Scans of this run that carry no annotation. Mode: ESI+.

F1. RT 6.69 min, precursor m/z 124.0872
123.0774 102
123.9647 176
124.0393 113
124.0867 999

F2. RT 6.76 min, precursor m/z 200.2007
177.9768 99
200.2023 999

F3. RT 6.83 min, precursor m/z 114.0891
113.9615 155
114.0888 999

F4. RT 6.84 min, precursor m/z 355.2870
127.0881 798
132.0865 488
159.1160 333
227.2213 379
230.1447 232
295.1364 325
331.3065 999
332.3057 325
333.3040 286

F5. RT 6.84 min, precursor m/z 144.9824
103.9547 314
105.9542 149
121.9667 772
122.9685 123
131.9652 170
144.9831 999

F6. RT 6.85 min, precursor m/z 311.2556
109.1023 246
123.0435 287
185.1521 116
188.9994 195
212.2132 137
224.0693 168
253.1267 192
271.2771 137
289.0672 123
294.1762 226
309.1396 178
309.2680 257
311.2538 999

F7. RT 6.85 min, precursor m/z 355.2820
95.0153 105
131.0946 117
133.0822 81
211.9375 155
230.1404 77
249.1446 115
267.1835 91
277.2146 113
295.1557 133
299.2013 105
313.2881 97
331.3000 723
353.1753 95
353.2921 213
355.2789 999

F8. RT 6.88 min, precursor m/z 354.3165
98.9180 269
129.0771 193
170.0842 353
181.0903 260
191.1860 269
233.0788 164
295.2331 164
308.2072 185
313.3022 243
314.2805 256
331.3065 999
332.2939 378
333.3173 206
335.2212 172
338.3540 269
352.2124 248

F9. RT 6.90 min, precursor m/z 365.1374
167.0287 62
249.1508 124
296.2049 45
297.1713 55
307.1385 54
365.1335 999

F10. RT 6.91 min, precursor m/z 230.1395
80.9406 126
124.0865 150
187.0696 158
189.1165 79
189.9641 173
192.0981 44
230.1367 999

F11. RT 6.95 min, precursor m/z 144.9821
103.9566 244
121.9662 690
122.9683 48
131.9598 168
144.9810 999

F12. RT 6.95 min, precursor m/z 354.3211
77.0028 131
111.0819 44
217.1912 115
230.1394 96
273.1078 156
293.0492 27
295.3004 108
297.1300 73
313.2875 135
314.2944 112
317.0641 46
331.3062 752
332.3122 273
349.3184 101
352.3657 78
354.3187 999

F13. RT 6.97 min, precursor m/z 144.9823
103.9451 109
121.9680 672
144.9846 999

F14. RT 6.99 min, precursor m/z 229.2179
151.1444 629
156.0494 999

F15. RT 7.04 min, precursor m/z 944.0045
293.9753 98
353.2256 70
366.0691 42
465.0237 161
590.9520 77
617.1143 68
743.2125 115
943.9910 999

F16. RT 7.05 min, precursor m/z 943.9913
231.1190 66
249.0444 186
422.7714 168
435.1369 142
444.8823 55
493.2887 215
512.2148 128
597.3903 117
663.6151 190
696.9337 150
863.9971 146
879.6418 160
901.9545 171
906.1615 124
941.5696 58
943.9998 999

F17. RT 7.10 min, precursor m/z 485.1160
123.0832 79
225.0440 57
228.0383 63
285.8443 60
299.0676 62
301.1519 59
330.9091 41
355.1993 69
400.2114 23
409.0774 27
446.9974 51
482.2714 68
483.1915 101
483.3369 45
485.1132 999

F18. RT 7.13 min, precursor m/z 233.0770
197.1194 208
233.0775 999

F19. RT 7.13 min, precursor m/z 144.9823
103.9550 109
121.9653 904
122.9702 69
131.9664 59
144.9813 999

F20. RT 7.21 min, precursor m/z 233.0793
98.9403 89
233.0760 999

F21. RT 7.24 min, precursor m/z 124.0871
109.0519 37
124.0874 999

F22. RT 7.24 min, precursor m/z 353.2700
145.1047 140
163.9034 105
167.9594 97
179.0773 101
230.1339 70
251.0949 101
254.1333 111
285.0090 130
295.2733 80
311.2735 45
313.2825 105
329.3156 66
331.3054 592
332.2940 136
333.0390 29
343.7018 92
351.1729 97
351.2212 88
353.2648 999

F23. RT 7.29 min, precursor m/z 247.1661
124.0864 714
125.0895 225
206.1030 157
206.1422 171
229.0972 146
247.1621 999

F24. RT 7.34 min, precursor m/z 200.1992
151.0760 236
183.1347 201
200.2018 999

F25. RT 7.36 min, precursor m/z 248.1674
124.0858 999
137.0940 106
199.1046 112

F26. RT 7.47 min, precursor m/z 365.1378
239.0653 999
251.0930 838
305.2046 456
324.9792 779
326.2247 779

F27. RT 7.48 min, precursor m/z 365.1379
97.0627 92
185.0474 78
224.0809 118
229.1655 82
233.0123 60
251.1760 106
281.1323 70
303.0501 62
329.0632 65
330.1346 80
363.1697 70
363.2163 59
363.2780 86
365.1332 999

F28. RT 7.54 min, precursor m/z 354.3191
97.0495 125
99.0641 87
145.9107 22
165.0899 121
205.1590 150
209.1584 148
245.1904 162
295.1183 186
310.3142 75
313.2886 103
329.2759 42
331.3016 999
331.7101 71
332.3255 103
333.2243 65
333.2966 57
349.3152 83
352.2135 111
354.3184 437

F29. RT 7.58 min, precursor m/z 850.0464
194.0464 46
236.9686 114
243.9465 53
245.9412 44
299.9296 91
315.9424 57
319.9377 123
327.2118 55
340.9225 50
348.9821 55
349.2063 42
359.9511 52
366.9643 42
373.9219 68
382.9343 62
388.9725 50
431.9771 52
436.9548 95
447.3836 42
451.9590 55
499.0118 54
523.9449 74
543.9656 132
562.9992 79
563.9658 84
619.3593 45
635.9727 70
675.9872 148
676.9779 44
695.9922 76
696.9762 41
808.0010 999
809.0144 260
810.0457 51
811.0054 61
850.0420 223

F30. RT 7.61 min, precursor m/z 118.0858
118.0855 999

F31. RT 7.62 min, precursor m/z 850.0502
163.0742 58
175.9854 57
207.0951 79
220.9566 79
238.9633 64
245.9424 123
247.0061 77
247.9365 105
254.9652 51
271.9296 68
320.9183 71
359.9279 77
391.9484 72
409.9308 61
411.9547 95
431.9714 73
451.9767 77
471.9666 72
474.8714 80
503.9450 51
507.9492 55
522.2629 53
535.3713 58
569.9133 54
583.9876 64
587.4488 57
635.9688 101
655.9841 118
675.9869 361
694.0031 57
695.9914 53
788.0047 71
808.0042 926
809.0107 239
847.5742 53
850.0485 999

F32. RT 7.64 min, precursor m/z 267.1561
266.1441 324
267.1200 155
267.1595 999

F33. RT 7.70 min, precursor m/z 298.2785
149.1321 414
195.1364 153
201.1122 211
215.2074 164
239.2339 999
257.2444 712
258.8742 102
269.2617 196
275.2608 363
281.0493 127

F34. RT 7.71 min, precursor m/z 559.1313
181.0900 58
191.0650 40
224.0702 72
225.0533 25
225.8812 45
235.1501 27
249.0553 65
267.0671 17
271.9779 46
283.0469 45
301.0647 93
303.0164 65
371.0909 37
371.2309 35
372.1017 34
373.0984 149
374.1058 109
375.0962 28
440.0136 42
443.1223 24
511.3350 36
526.3316 33
559.1274 999

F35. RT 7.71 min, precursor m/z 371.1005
95.0819 190
167.1037 156
180.1909 76
183.0692 266
196.9794 282
214.8290 76
268.2682 253
268.9766 160
285.0115 999
286.9948 282
315.1900 148
353.3126 228
355.0700 358
356.0653 565
357.0728 215
369.0971 118
369.2680 219

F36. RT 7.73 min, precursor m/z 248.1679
107.9733 132
124.0867 999
125.0919 105
165.1098 71
189.0635 159
206.1302 61

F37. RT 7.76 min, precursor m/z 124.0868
123.9646 243
124.0378 24
124.0860 999
124.1150 44
124.1398 10

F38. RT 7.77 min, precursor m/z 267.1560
123.0401 152
179.0999 152
180.8918 91
200.1162 131
267.1572 999

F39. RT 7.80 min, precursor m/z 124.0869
123.9645 105
124.0384 24
124.0871 999

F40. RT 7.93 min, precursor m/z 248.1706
124.0855 999
189.0434 66
189.1182 119
189.9062 150
190.0943 119

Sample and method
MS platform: maXis
Preparation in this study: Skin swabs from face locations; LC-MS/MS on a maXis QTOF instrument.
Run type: pooled QC
Study: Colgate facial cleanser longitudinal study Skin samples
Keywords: Facial cleanser, skin, temporal
